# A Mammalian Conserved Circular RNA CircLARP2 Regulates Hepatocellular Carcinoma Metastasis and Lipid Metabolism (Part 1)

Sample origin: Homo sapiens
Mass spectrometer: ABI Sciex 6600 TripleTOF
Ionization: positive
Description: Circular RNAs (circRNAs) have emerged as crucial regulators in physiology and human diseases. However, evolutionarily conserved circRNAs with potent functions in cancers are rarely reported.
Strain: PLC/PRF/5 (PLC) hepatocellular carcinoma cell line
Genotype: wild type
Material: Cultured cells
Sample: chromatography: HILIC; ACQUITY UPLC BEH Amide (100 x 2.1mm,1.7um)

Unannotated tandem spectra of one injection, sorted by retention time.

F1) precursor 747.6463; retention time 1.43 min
[184.0704,100]
[185.0784,7]

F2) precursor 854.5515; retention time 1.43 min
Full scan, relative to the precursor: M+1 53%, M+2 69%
[184.0723,33]
[747.5096,33]
[747.5519,67]
[747.5711,100]
[747.6134,33]
[747.6480,33]
[769.5693,33]
[795.4454,33]
[854.5540,99]

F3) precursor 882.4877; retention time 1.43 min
[305.9618,20]
[305.9790,20]
[754.4952,20]
[780.5270,40]
[780.5584,40]
[781.5717,40]
[854.5623,20]
[882.4861,100]

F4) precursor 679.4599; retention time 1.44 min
[184.0742,100]
[662.4646,25]

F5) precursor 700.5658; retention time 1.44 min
[264.2693,67]
[311.2569,33]
[337.2747,33]
[364.2696,33]
[390.2551,33]
[502.4778,33]
[517.4045,33]
[520.4775,33]
[520.4968,100]
[682.5101,33]
[682.5358,100]
[682.5725,100]
[682.6019,33]

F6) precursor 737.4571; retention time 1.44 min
[160.0366,17]
[184.0742,17]
[185.0804,17]
[335.0949,17]
[335.1078,17]
[596.4603,17]
[719.4399,17]
[719.4662,34]
[737.4547,100]

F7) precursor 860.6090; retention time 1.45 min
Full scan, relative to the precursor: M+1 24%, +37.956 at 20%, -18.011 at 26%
[184.0704,16]
[267.9991,16]
[577.4909,8]
[756.4882,8]
[801.4888,16]
[801.5207,16]
[824.4706,8]
[842.5441,8]
[860.6115,100]

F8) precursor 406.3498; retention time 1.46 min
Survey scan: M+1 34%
[45.0342,3]
[87.0585,3]
[146.1075,3]
[238.2507,3]
[256.2674,11]
[300.2863,58]
[300.3229,3]
[344.3209,21]
[406.3442,100]

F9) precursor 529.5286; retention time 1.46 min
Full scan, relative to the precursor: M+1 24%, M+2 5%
[89.0523,7]
[122.0672,7]
[133.0780,7]
[256.2539,26]
[256.2809,7]
[272.2606,7]
[284.2971,7]
[300.2863,7]
[300.3253,13]
[511.2070,7]
[529.5292,100]

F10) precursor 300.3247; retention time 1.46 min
[45.0333,34]
[63.0064,5]
[89.0562,59]
[133.0829,9]
[136.0611,100]
[137.0628,9]
[138.0682,5]
[282.2679,5]
[282.2986,5]

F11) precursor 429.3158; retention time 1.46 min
[89.0576,50]
[98.9831,50]
[136.0677,100]
[326.3076,50]

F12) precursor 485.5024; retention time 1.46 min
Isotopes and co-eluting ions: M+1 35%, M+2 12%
[228.2206,7]
[228.2333,7]
[256.2584,100]
[284.2900,7]
[485.4952,21]

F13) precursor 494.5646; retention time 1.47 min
[322.3446,100]

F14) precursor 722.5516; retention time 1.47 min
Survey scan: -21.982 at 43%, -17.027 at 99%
[133.0797,4]
[171.1049,4]
[184.0726,13]
[264.2812,8]
[359.2589,13]
[364.2461,8]
[581.4835,4]
[722.5427,100]

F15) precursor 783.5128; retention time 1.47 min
[86.0975,10]
[146.9802,10]
[147.9888,10]
[184.0746,100]
[185.0673,15]
[186.0684,5]
[527.3616,5]
[599.4955,10]
[600.4799,15]
[600.5006,15]
[642.5479,5]
[723.4684,10]
[723.4987,10]
[724.4779,54]
[725.5336,5]
[739.4836,5]
[781.1330,10]

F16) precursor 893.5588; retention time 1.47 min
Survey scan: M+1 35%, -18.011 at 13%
[724.4666,9]
[749.4562,9]
[783.5148,9]
[783.5502,46]
[783.5739,37]
[783.6171,19]
[808.5632,46]
[808.6271,19]
[808.6791,9]
[893.5594,100]

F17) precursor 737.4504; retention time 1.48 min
[160.0439,28]
[185.0843,14]
[335.1158,14]
[379.2769,14]
[678.4784,14]
[682.5731,14]
[719.3764,14]
[719.4179,42]
[719.4481,69]
[719.5046,14]
[737.4515,100]

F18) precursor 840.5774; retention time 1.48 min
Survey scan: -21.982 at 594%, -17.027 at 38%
[184.0763,18]
[184.0897,12]
[696.4581,6]
[737.5202,6]
[755.5229,25]
[755.5461,41]
[755.5848,18]
[780.5433,6]
[781.4230,6]
[781.5134,25]
[781.5605,12]
[782.4918,6]
[782.5469,18]
[782.5901,25]
[837.9583,6]
[840.5840,100]

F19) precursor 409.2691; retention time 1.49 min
[69.0684,33]
[83.0836,33]
[89.0562,33]
[97.1005,33]
[111.1165,33]
[112.9938,33]
[169.0230,100]
[195.1157,33]

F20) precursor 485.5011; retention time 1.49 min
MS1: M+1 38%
[256.2559,100]
[485.5010,20]

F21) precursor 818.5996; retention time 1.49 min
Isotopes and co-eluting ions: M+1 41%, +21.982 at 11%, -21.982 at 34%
[184.0706,100]
[677.5417,8]
[759.5569,5]
[760.5565,5]
[760.5913,8]
[815.9836,5]
[816.0840,5]

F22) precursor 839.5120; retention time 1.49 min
[184.0649,40]
[752.1895,20]
[754.5074,100]
[754.5731,20]
[780.5002,20]
[781.5409,40]
[781.5645,20]
[818.5306,20]
[818.5587,20]
[818.6030,60]
[818.6512,20]
[839.5006,100]

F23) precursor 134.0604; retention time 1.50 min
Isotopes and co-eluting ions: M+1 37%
[44.0467,50]
[56.0499,100]
[74.0629,50]
[77.0443,100]

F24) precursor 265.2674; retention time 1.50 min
[55.0518,25]
[57.0697,25]
[72.0416,75]
[88.0710,25]
[100.0751,100]
[123.0768,25]
[136.0627,25]
[148.0212,25]
[236.0887,25]
[256.2605,50]
[256.2785,25]

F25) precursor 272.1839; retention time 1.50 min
[57.0740,50]
[58.0666,100]
[76.0730,25]
[81.0684,25]
[88.0776,25]
[109.1038,25]
[121.1111,25]
[123.1096,25]
[135.1169,25]
[139.0308,25]
[150.9816,25]
[151.1508,25]
[230.1308,50]
[254.2557,25]
[254.2758,25]

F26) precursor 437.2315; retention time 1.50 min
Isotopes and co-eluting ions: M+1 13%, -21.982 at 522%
[89.0589,10]
[136.0643,100]
[169.0195,19]

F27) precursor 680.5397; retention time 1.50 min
[184.0726,75]
[186.0818,25]
[262.2359,25]
[262.2518,50]
[500.4614,50]
[500.4929,25]
[502.5005,25]
[680.5337,100]

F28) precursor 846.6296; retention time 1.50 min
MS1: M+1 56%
[184.0707,33]
[660.4416,8]
[680.5263,8]
[787.3819,8]
[787.4490,16]
[788.6008,8]
[846.6290,100]

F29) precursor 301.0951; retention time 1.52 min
[45.0332,19]
[46.0384,6]
[56.0520,12]
[63.0074,12]
[64.0108,6]
[70.0634,6]
[81.0658,6]
[89.0667,19]
[90.0615,12]
[105.0110,6]
[133.0762,6]
[134.0995,12]
[136.0576,62]
[137.0676,100]
[138.0713,19]
[168.1107,6]
[253.2682,6]
[265.2640,6]
[265.2755,6]
[283.1441,6]
[283.2765,12]
[283.2907,6]
[285.0484,6]

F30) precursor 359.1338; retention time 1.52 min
[57.0718,50]
[59.0472,100]
[69.0672,50]
[70.0670,50]
[71.0467,50]
[73.0240,50]
[73.0312,50]
[88.0142,50]
[88.0735,50]
[107.0832,50]
[109.0979,50]
[116.0448,50]
[116.0584,100]
[117.0582,50]
[172.0803,50]
[229.9580,50]
[239.9736,50]
[243.0703,50]
[243.0943,100]
[256.2558,50]
[271.0999,50]
[285.1006,50]
[341.3595,50]
[342.0868,50]

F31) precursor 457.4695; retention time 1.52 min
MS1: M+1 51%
[200.1968,8]
[228.2330,100]
[256.2738,48]
[284.2968,8]

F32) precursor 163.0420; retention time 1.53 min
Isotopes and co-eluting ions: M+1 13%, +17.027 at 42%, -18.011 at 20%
[41.0390,100]
[45.0295,100]
[45.0379,100]
[56.0478,50]
[57.0697,50]
[68.0109,50]
[77.0319,50]
[80.0492,100]
[81.0430,50]
[84.0393,50]
[86.0478,50]
[108.0466,50]
[117.0536,50]
[130.0589,50]
[130.0701,50]
[132.0795,100]

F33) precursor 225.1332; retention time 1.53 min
[67.0559,100]
[101.9463,100]
[105.0254,100]

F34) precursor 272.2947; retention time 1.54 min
[57.0697,100]
[58.0612,100]
[67.0559,50]
[76.0753,100]
[79.0541,100]
[93.0667,50]
[109.1023,50]
[136.0593,50]
[195.1411,50]
[208.2025,100]
[212.2283,50]
[223.1434,50]
[230.1370,100]
[230.1541,50]
[231.1165,50]

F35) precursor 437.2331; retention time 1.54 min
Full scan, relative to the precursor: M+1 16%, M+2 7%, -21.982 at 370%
[112.9982,10]
[169.0266,10]
[172.1319,10]
[437.2387,100]

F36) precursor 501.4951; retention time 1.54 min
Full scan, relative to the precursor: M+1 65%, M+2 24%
[228.2352,67]
[256.2468,33]
[256.2828,33]
[501.5020,100]

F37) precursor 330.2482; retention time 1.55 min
[43.0562,10]
[45.0313,10]
[57.0728,20]
[62.0617,10]
[69.0660,10]
[70.0598,10]
[70.0716,10]
[71.0821,20]
[71.0904,10]
[76.0177,10]
[83.0848,10]
[85.0962,10]
[86.0621,10]
[88.0695,40]
[95.0824,10]
[102.0939,20]
[106.0807,50]
[116.0356,10]
[136.0608,20]
[138.0695,10]
[212.0480,10]
[226.2459,20]
[268.2751,10]
[268.2912,10]
[268.3050,10]
[284.2255,10]
[286.3069,20]
[312.3311,100]

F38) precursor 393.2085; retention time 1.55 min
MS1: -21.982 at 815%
[81.0720,1]
[330.3350,3]
[330.3477,1]
[376.2557,3]
[393.2114,100]

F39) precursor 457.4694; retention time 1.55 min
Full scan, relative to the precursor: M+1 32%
[144.0643,6]
[200.2006,6]
[228.2265,100]
[256.2691,67]
[284.3060,11]

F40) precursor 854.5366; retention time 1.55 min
[184.0703,21]
[222.0802,10]
[305.9764,10]
[752.5238,10]
[769.5455,10]
[769.5845,10]
[795.4767,21]
[795.5124,21]
[854.5372,100]

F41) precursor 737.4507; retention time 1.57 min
[136.0610,25]
[160.0350,75]
[184.0649,50]
[184.0725,25]
[185.0652,50]
[335.1029,75]
[373.2693,25]
[388.2897,25]
[560.3976,50]
[678.4820,25]
[719.4291,100]
[719.4744,75]
[719.5008,75]

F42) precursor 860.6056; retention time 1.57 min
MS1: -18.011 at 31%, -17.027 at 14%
[184.0763,100]
[184.0916,13]
[532.2355,13]
[604.2110,13]
[842.5284,13]

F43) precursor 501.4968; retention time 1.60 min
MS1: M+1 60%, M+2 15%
[228.2330,75]
[256.2648,75]
[272.2696,25]
[300.2738,25]
[501.4926,100]

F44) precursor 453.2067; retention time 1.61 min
[89.0628,9]
[177.1102,9]
[239.1427,5]
[392.9916,5]
[393.0111,5]
[453.2020,100]

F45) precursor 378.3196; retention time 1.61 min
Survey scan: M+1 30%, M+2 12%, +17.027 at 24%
[132.1021,31]
[134.0815,31]
[177.1027,16]
[209.0854,16]
[228.2224,16]
[272.2579,100]
[316.2725,47]
[316.3000,31]
[378.3140,99]

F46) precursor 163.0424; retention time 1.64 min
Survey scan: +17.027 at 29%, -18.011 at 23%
[45.0313,100]
[57.0516,50]
[61.0091,50]
[84.0418,50]
[84.0779,100]
[86.0530,50]
[107.0556,50]
[108.0495,50]
[117.0612,100]
[130.0589,50]
[135.0580,50]

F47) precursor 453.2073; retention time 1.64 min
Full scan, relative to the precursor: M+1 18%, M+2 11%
[97.0298,6]
[119.0261,3]
[133.0811,3]
[136.0642,34]
[239.1514,3]
[392.9888,3]
[453.2139,100]

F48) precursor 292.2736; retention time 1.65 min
[60.0416,20]
[68.0549,20]
[74.0628,40]
[88.0801,40]
[106.0677,40]
[160.1113,100]
[242.2406,20]
[244.2481,80]

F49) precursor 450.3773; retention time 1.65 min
[202.1120,33]
[300.2932,67]
[344.2943,100]
[344.3334,33]
[415.0492,33]

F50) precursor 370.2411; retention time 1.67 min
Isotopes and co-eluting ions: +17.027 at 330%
[45.0370,100]
[86.0530,50]
[86.0986,50]
[89.0547,100]
[243.0789,50]
[324.3123,50]
[324.3275,50]

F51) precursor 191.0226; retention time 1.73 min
[54.9819,25]
[56.9656,50]
[59.0461,25]
[82.9785,100]
[86.9731,25]
[91.0523,25]
[98.9773,75]
[107.0599,50]
[118.0667,75]
[120.0477,50]
[128.0506,75]
[130.0684,75]
[131.0044,50]
[132.0471,25]
[133.0469,25]
[144.0508,25]
[145.0746,25]
[146.0580,75]
[146.0716,25]
[173.0641,25]
